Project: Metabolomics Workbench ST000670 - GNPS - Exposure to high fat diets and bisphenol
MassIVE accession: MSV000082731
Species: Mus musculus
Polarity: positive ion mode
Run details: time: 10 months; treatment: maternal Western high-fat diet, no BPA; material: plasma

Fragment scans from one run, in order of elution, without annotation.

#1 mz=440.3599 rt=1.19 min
intermediate (10 to 30%): 133.0860, 208.1056, 398.2018, 399.2405, 399.2601, 399.3372, 435.1608
dominant (over 30%): 283.1744, 397.2004, 398.3260, 399.2073, 399.3203, 423.3252, 440.3574

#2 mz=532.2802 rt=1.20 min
minor (up to 10%): 473.2055, 508.2862, 515.3546, 526.3439
dominant (over 30%): 385.2717, 526.2927, 532.2791

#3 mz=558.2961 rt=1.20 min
minor (up to 10%): 86.0975, 162.9552, 337.2730, 473.2077, 502.2574, 508.2780, 521.3498, 526.3351, 532.3876
intermediate (10 to 30%): 385.2725, 499.2207, 526.2907, 532.2778
dominant (over 30%): 558.2932

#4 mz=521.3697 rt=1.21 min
minor (up to 10%): 124.9999, 337.2750, 478.3170, 503.3336
intermediate (10 to 30%): 185.0766
dominant (over 30%): 184.0736

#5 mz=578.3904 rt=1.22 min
minor (up to 10%): 185.0751, 578.3879
intermediate (10 to 30%): 551.3315
dominant (over 30%): 184.0728, 520.3399, 569.3425

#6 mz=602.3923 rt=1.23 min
minor (up to 10%): 526.3260, 551.3373, 578.3902
intermediate (10 to 30%): 520.3402, 602.3944
dominant (over 30%): 184.0726, 544.3395, 569.3417

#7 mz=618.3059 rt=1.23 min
minor (up to 10%): 337.2033, 502.2619, 520.3396, 526.3256, 558.2877, 602.3365, 602.3940
intermediate (10 to 30%): 184.0726, 569.3456
dominant (over 30%): 544.3397, 618.3069

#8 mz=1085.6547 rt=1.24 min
minor (up to 10%): 184.0731, 542.3205, 566.3223
intermediate (10 to 30%): 520.3386, 544.3397
dominant (over 30%): 1063.6731, 1085.6545

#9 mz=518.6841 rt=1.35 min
minor (up to 10%): 104.1073, 125.0002, 185.0760, 337.2095, 455.1811, 459.2485, 500.3259, 500.3957
intermediate (10 to 30%): 474.2008, 500.3086, 502.3291
dominant (over 30%): 184.0725, 473.1940

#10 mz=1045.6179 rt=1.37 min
dominant (over 30%): 520.3391, 544.3395, 1045.6261

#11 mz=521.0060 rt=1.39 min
minor (up to 10%): 86.0973, 105.1103, 124.9993, 338.2766, 502.3284
intermediate (10 to 30%): 104.1075, 185.0758
dominant (over 30%): 184.0730, 503.3322

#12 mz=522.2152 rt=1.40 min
minor (up to 10%): 105.1104, 124.9990, 520.6821
intermediate (10 to 30%): 104.1070, 186.0769, 503.3307
dominant (over 30%): 184.0728, 185.0757, 504.3342

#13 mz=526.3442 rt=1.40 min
minor (up to 10%): 185.0763, 186.0776, 354.2787, 467.2722, 521.3435
intermediate (10 to 30%): 504.3352, 508.2803
dominant (over 30%): 184.0725, 385.2720, 522.3442

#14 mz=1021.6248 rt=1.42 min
minor (up to 10%): 526.3290
intermediate (10 to 30%): 184.0729
dominant (over 30%): 520.3389, 544.3389, 1021.6245

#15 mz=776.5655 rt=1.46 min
minor (up to 10%): 89.0601, 133.0857, 177.1118, 221.1382, 503.3079, 547.3353, 716.2744, 759.5502, 774.0859
intermediate (10 to 30%): 591.3600, 688.5222
dominant (over 30%): 776.5755

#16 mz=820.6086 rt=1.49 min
minor (up to 10%): 133.0849, 635.3831
intermediate (10 to 30%): 547.3303
dominant (over 30%): 732.5449, 820.5981

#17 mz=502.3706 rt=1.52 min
minor (up to 10%): 133.0856, 165.0908, 247.2049, 269.2256, 287.2388, 291.2319, 319.2842
intermediate (10 to 30%): 313.2728, 330.2783, 359.2055
dominant (over 30%): 361.2740, 443.2731, 484.2821, 485.3473

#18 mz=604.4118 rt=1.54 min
minor (up to 10%): 475.2210, 528.3468
intermediate (10 to 30%): 184.0723, 604.4079
dominant (over 30%): 534.2958, 546.3550

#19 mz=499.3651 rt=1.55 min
minor (up to 10%): 104.1070, 105.1104, 187.0803, 341.2674
intermediate (10 to 30%): 185.0758, 186.0769, 481.3393
dominant (over 30%): 184.0722, 400.3419

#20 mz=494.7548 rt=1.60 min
minor (up to 10%): 184.0719, 239.2319, 436.2710, 478.3362
dominant (over 30%): 313.2727, 454.2888

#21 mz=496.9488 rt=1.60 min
minor (up to 10%): 86.0976, 105.1110, 124.9999, 313.2736, 314.2770
intermediate (10 to 30%): 104.1077, 185.0760, 478.3293, 479.3329
dominant (over 30%): 184.0731

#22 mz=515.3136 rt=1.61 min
minor (up to 10%): 104.1067, 186.0766, 313.2748, 515.3131
intermediate (10 to 30%): 184.0726, 185.0759, 478.3291, 480.3339
dominant (over 30%): 498.3450

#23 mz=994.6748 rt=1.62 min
minor (up to 10%): 184.0724, 478.3273, 497.3414, 498.3439, 499.3491
intermediate (10 to 30%): 496.3384
dominant (over 30%): 991.6703, 994.6817

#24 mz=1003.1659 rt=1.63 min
minor (up to 10%): 497.3405, 498.3456, 499.3482, 518.3199, 993.6758, 1003.1575
intermediate (10 to 30%): 496.3384, 991.6702, 992.6759
dominant (over 30%): 994.6795

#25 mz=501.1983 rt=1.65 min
minor (up to 10%): 313.2728, 314.2762, 420.2594
intermediate (10 to 30%): 124.9998, 479.3333
dominant (over 30%): 184.0726, 185.0763, 497.3416

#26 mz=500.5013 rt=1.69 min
minor (up to 10%): 133.0836, 177.1118, 184.0727, 185.0757, 187.0788
intermediate (10 to 30%): 186.0774, 451.3623, 482.3404
dominant (over 30%): 283.1747, 468.3899

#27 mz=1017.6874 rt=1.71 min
minor (up to 10%): 184.0729, 478.3285, 504.3445, 599.4388, 625.4539, 1014.4155
intermediate (10 to 30%): 496.3401, 522.3563
dominant (over 30%): 1017.6859

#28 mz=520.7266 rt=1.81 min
minor (up to 10%): 125.0005, 282.2763, 436.2808, 475.2117, 518.3291
intermediate (10 to 30%): 104.1067, 195.1222, 380.3377, 393.2350, 502.3275
dominant (over 30%): 184.0731, 313.2726, 363.3145, 454.2950

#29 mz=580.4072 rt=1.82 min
minor (up to 10%): 504.3456, 580.4074
intermediate (10 to 30%): 184.0725, 572.3714
dominant (over 30%): 522.3559

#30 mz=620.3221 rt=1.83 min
minor (up to 10%): 104.1071, 445.2052, 475.2116, 501.2280, 504.2774, 504.3425, 580.3655, 580.4077
intermediate (10 to 30%): 184.0726, 560.3009
dominant (over 30%): 522.3552, 620.3242

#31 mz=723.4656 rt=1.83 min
minor (up to 10%): 184.0721, 445.2014, 475.2147, 504.2745, 522.3556, 560.3018, 620.3910, 721.1684
intermediate (10 to 30%): 620.3227, 620.4421
dominant (over 30%): 723.4645

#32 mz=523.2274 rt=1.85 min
minor (up to 10%): 86.0974, 105.1109, 124.9996, 340.2925, 510.3557, 521.6883
intermediate (10 to 30%): 104.1080, 185.0764
dominant (over 30%): 184.0735, 505.3495

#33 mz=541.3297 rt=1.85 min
minor (up to 10%): 104.1078, 125.0002, 339.2895, 340.2924, 504.3407
intermediate (10 to 30%): 185.0759, 505.3473
dominant (over 30%): 184.0731, 523.3585

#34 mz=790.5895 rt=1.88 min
minor (up to 10%): 133.0846, 591.3569, 702.5344
intermediate (10 to 30%): 547.3321
dominant (over 30%): 746.5615, 790.5881

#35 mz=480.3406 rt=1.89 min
minor (up to 10%): 308.2950, 419.2567
dominant (over 30%): 339.2900, 462.2986

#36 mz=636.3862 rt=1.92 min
minor (up to 10%): 415.2536, 597.4541
intermediate (10 to 30%): 184.0726, 614.4829
dominant (over 30%): 636.3922

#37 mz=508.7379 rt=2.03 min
minor (up to 10%): 104.1075, 133.0853, 177.1115
intermediate (10 to 30%): 184.0730, 465.3778
dominant (over 30%): 283.1753, 482.3629, 482.4053

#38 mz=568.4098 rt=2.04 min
minor (up to 10%): 492.3438, 530.3610, 531.2742, 548.3107, 568.4083
intermediate (10 to 30%): 184.0729
dominant (over 30%): 510.3566, 548.3704

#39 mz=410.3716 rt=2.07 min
minor (up to 10%): 151.0763, 195.1744, 317.2859, 348.2927, 352.2327, 369.2050
intermediate (10 to 30%): 59.0625
dominant (over 30%): 335.2947, 352.3217, 410.3740

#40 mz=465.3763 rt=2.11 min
minor (up to 10%): 133.0852, 177.1115, 195.1224, 283.1767
dominant (over 30%): 239.1482, 421.3524, 438.3793

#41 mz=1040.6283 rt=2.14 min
minor (up to 10%): 509.3810, 553.2566, 591.3586
intermediate (10 to 30%): 1040.6261
dominant (over 30%): 510.3565, 804.6058

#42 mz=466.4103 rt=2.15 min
minor (up to 10%): 147.0219, 147.1163, 215.1418, 223.0527, 239.1488, 244.9986, 271.2072, 279.1162, 335.1757, 421.3547
intermediate (10 to 30%): 321.0298, 377.0889
dominant (over 30%): 433.1540, 466.4090

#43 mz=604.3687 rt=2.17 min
minor (up to 10%): 74.0977, 473.1475, 493.3484, 510.3553, 531.2773, 546.3494
intermediate (10 to 30%): 184.0725, 604.3615
dominant (over 30%): 455.1365, 511.1973, 511.3579

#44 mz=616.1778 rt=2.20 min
minor (up to 10%): 419.1819, 533.2805, 557.1642
intermediate (10 to 30%): 578.3409
dominant (over 30%): 553.2555, 616.1788

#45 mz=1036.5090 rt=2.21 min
minor (up to 10%): 119.0853, 397.2021, 546.3530, 616.1766
intermediate (10 to 30%): 547.3342, 1036.5144
dominant (over 30%): 531.2744, 548.3003, 760.5775

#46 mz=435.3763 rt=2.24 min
minor (up to 10%): 59.0620, 355.2836
intermediate (10 to 30%): 422.3803, 435.3805
dominant (over 30%): 399.3076

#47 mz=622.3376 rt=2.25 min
minor (up to 10%): 184.0714, 342.3088, 411.1878, 506.2942, 508.3763, 562.3215, 569.4228
intermediate (10 to 30%): 531.3836
dominant (over 30%): 531.2741, 569.2292, 622.3377

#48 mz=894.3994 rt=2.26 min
minor (up to 10%): 617.1804, 672.5265, 716.4126
intermediate (10 to 30%): 503.3067, 677.4847
dominant (over 30%): 656.1710, 716.5522, 894.3989

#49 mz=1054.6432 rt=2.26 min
minor (up to 10%): 184.0728, 677.4824
intermediate (10 to 30%): 716.5552, 894.4011, 1054.6378
dominant (over 30%): 524.3720, 656.1708

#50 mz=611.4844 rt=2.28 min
minor (up to 10%): 184.0726, 331.2184, 551.4362
intermediate (10 to 30%): 341.3064, 503.2560, 524.3704
dominant (over 30%): 487.2800, 546.3563, 562.3277

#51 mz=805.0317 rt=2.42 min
minor (up to 10%): 104.1074, 124.9996, 341.3052, 447.2853, 513.8073, 524.3698, 538.3882, 543.3453, 543.8471, 562.3240, 802.4490
intermediate (10 to 30%): 184.0735, 506.3613
dominant (over 30%): 805.0297

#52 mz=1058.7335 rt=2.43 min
minor (up to 10%): 525.3750
intermediate (10 to 30%): 524.3720, 546.3543, 805.0308, 805.5327
dominant (over 30%): 1047.7389, 1048.7407, 1058.7278

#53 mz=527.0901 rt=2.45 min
minor (up to 10%): 86.0972, 105.1105, 124.9994, 187.0805, 507.3644, 524.3716
intermediate (10 to 30%): 104.1070, 508.3680
dominant (over 30%): 184.0731, 185.0763, 186.0776, 509.3699

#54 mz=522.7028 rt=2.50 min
minor (up to 10%): 124.9994, 339.2908, 495.2412, 506.3610
intermediate (10 to 30%): 104.1074, 477.2274, 504.3457
dominant (over 30%): 184.0729

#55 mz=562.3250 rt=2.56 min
minor (up to 10%): 104.1067
intermediate (10 to 30%): 503.2534
dominant (over 30%): 501.3759, 562.3277

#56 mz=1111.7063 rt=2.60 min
minor (up to 10%): 546.3527
intermediate (10 to 30%): 337.0253, 393.0873, 469.1191
dominant (over 30%): 525.1805, 581.2437, 637.3048

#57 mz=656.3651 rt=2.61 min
minor (up to 10%): 525.1811, 527.1885, 582.2489, 637.3075, 638.3114
intermediate (10 to 30%): 581.2449, 583.2518
dominant (over 30%): 639.3133

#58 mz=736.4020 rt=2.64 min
minor (up to 10%): 100.1121, 581.2463, 637.3075, 638.3109, 682.3648
dominant (over 30%): 695.3588

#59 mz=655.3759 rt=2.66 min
minor (up to 10%): 337.0258, 393.0885, 394.0919, 525.1830, 639.9609
intermediate (10 to 30%): 526.1862, 581.2453, 637.3081
dominant (over 30%): 582.2476, 638.3094

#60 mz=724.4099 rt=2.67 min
minor (up to 10%): 88.0757, 184.0733, 525.1784, 526.1870, 581.2428, 637.3068, 638.3137
intermediate (10 to 30%): 88.1136, 582.2461, 664.4200
dominant (over 30%): 724.4117

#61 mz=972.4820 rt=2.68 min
minor (up to 10%): 582.2491, 655.3384
intermediate (10 to 30%): 581.2449, 972.4879
dominant (over 30%): 637.3061, 638.3133, 654.3336

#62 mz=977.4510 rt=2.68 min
minor (up to 10%): 525.1827, 582.2489, 972.9872, 977.4413
intermediate (10 to 30%): 638.3107, 660.2935
dominant (over 30%): 581.2433, 637.3079, 659.2896

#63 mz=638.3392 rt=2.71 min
minor (up to 10%): 337.0235, 338.0280, 393.0867, 394.0905, 470.1216, 525.1810
intermediate (10 to 30%): 526.1850, 581.2435
dominant (over 30%): 582.2482

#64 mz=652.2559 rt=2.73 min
minor (up to 10%): 337.0247, 338.0289, 393.0871, 394.0899, 470.1236, 525.1821, 579.2268, 637.3066
intermediate (10 to 30%): 184.0732, 526.1833, 581.2402
dominant (over 30%): 582.2479, 635.2899, 638.3101

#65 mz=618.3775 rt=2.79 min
minor (up to 10%): 88.0761, 119.0853, 133.0647, 263.1295, 397.2044, 411.1827, 559.1714
dominant (over 30%): 88.1130, 531.2762, 618.3799

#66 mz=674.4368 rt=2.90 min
minor (up to 10%): 589.4426
intermediate (10 to 30%): 184.0733, 553.2573, 614.1810, 616.1797
dominant (over 30%): 589.3289, 674.4402

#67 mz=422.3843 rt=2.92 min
minor (up to 10%): 184.0748, 301.1463, 301.2755, 405.3485, 405.3641, 413.2935, 413.3257, 413.3830
intermediate (10 to 30%): 151.0945, 369.3540, 387.3271, 422.3840
dominant (over 30%): 319.2834, 413.2661

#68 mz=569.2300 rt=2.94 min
intermediate (10 to 30%): 520.3740
dominant (over 30%): 184.0730, 538.3862, 569.2275

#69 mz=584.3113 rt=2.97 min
minor (up to 10%): 131.0839, 175.0143, 231.0771, 253.1217, 355.3187, 397.1971, 539.3969
intermediate (10 to 30%): 483.1929
dominant (over 30%): 159.0808, 501.2951, 531.2735, 539.2547, 560.3724, 584.3156

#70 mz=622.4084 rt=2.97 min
minor (up to 10%): 159.0791, 429.3756, 483.1933, 501.2923, 531.2686, 560.3716, 562.3293, 584.2031, 584.4297, 584.4723
intermediate (10 to 30%): 539.2538, 584.3132
dominant (over 30%): 184.0729, 622.4078

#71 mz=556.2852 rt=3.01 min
minor (up to 10%): 175.0125, 223.0631, 355.3197, 356.0684, 371.1039, 372.1004, 483.1976
intermediate (10 to 30%): 159.0792, 184.0712, 357.0652, 373.0998, 478.3328
dominant (over 30%): 496.3377, 539.2532

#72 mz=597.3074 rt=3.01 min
minor (up to 10%): 355.0720, 357.0744, 483.1922, 539.4018
intermediate (10 to 30%): 59.0624, 231.0783, 372.0982, 373.0983, 556.3591, 556.4438
dominant (over 30%): 496.3394, 539.2550, 556.2718, 597.3101

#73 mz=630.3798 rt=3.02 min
minor (up to 10%): 100.1120, 119.0849, 397.2028
intermediate (10 to 30%): 557.1643
dominant (over 30%): 531.2732, 616.1778, 630.3796

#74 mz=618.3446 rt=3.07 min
minor (up to 10%): 88.0759, 119.0846, 397.2002, 559.1613, 573.3195, 587.4597
intermediate (10 to 30%): 531.2722
dominant (over 30%): 88.1125, 589.3256

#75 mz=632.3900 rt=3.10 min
intermediate (10 to 30%): 607.4225
dominant (over 30%): 165.0908, 431.3893, 624.4479

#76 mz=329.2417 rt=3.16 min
minor (up to 10%): 310.2269, 327.1883, 327.2018, 327.2488, 327.3210
intermediate (10 to 30%): 327.0785
dominant (over 30%): 327.2873, 329.2404

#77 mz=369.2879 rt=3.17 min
minor (up to 10%): 271.2628, 362.3274
intermediate (10 to 30%): 253.2500, 351.3079
dominant (over 30%): 327.2893, 345.3000, 369.2872

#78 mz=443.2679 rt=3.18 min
intermediate (10 to 30%): 167.0340, 323.2241, 327.2202, 345.2326, 369.2855, 383.3349, 391.2883, 401.2585, 401.2926
dominant (over 30%): 149.0226, 341.2359, 359.2465, 383.2514, 443.2671

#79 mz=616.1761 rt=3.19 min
minor (up to 10%): 146.9795, 359.2482, 557.1629
intermediate (10 to 30%): 369.3378
dominant (over 30%): 515.3110, 574.3858, 616.1765

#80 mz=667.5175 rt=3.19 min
minor (up to 10%): 309.2088, 359.2479, 401.2579, 498.1607
intermediate (10 to 30%): 327.2212, 341.2385, 345.2343, 515.3107, 557.1652, 607.4987, 616.3486
dominant (over 30%): 574.3835, 616.1772, 667.5204

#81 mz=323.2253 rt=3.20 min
intermediate (10 to 30%): 56.9715, 302.1634, 302.1855
dominant (over 30%): 302.3080, 323.2227

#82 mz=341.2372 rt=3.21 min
minor (up to 10%): 59.0607, 187.0688, 247.0467, 323.2206, 323.2498
dominant (over 30%): 341.2358

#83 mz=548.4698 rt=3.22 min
minor (up to 10%): 119.0844, 251.1997, 341.3027, 413.2683, 489.2847, 496.3419
intermediate (10 to 30%): 279.2324, 459.2486, 518.3173, 531.2733, 531.4405, 548.4702
dominant (over 30%): 487.2791, 546.3540

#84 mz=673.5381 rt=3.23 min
minor (up to 10%): 203.1434, 367.2845, 552.4035, 580.3770, 673.5341
intermediate (10 to 30%): 329.2412
dominant (over 30%): 219.1744, 597.3992

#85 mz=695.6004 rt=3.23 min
minor (up to 10%): 350.3060, 367.2796, 389.2688, 552.3937, 613.5053, 614.1794
intermediate (10 to 30%): 219.1737, 597.4056, 673.5375, 695.6014
dominant (over 30%): 329.2431, 351.3091

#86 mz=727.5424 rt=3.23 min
minor (up to 10%): 327.2215, 341.2373, 345.2297, 383.2499, 517.3839, 607.4994, 641.3771, 659.2833, 695.6039, 727.5440
intermediate (10 to 30%): 351.3065, 443.2686, 700.4520
dominant (over 30%): 667.5191

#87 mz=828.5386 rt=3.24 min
minor (up to 10%): 327.2188, 341.2366, 351.3093, 359.2497, 383.2497, 607.4931, 641.3764, 727.5588
intermediate (10 to 30%): 184.0729, 345.2316, 443.2675, 700.4545
dominant (over 30%): 667.5183, 828.5383

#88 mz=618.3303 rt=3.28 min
minor (up to 10%): 219.1738, 384.1892, 559.1674
intermediate (10 to 30%): 602.3570
dominant (over 30%): 618.3314

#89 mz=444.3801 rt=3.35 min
minor (up to 10%): 184.0762, 324.2225, 342.2409, 362.3117, 408.3356, 427.3172
intermediate (10 to 30%): 167.0358, 236.1640, 250.1802, 356.2931
dominant (over 30%): 59.0627, 149.0236, 391.2857, 444.3805

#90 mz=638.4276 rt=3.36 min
minor (up to 10%): 165.0282, 354.1882, 432.3958, 441.3571, 526.2162, 581.2581, 625.5282
intermediate (10 to 30%): 59.0621, 582.2595, 582.2916
dominant (over 30%): 515.3109, 574.3854, 625.4346, 638.4200

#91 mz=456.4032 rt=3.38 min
minor (up to 10%): 167.0321, 209.0808, 436.3617
intermediate (10 to 30%): 279.1573
dominant (over 30%): 149.0213, 383.3328, 391.2825, 413.2651, 436.3409, 456.4066
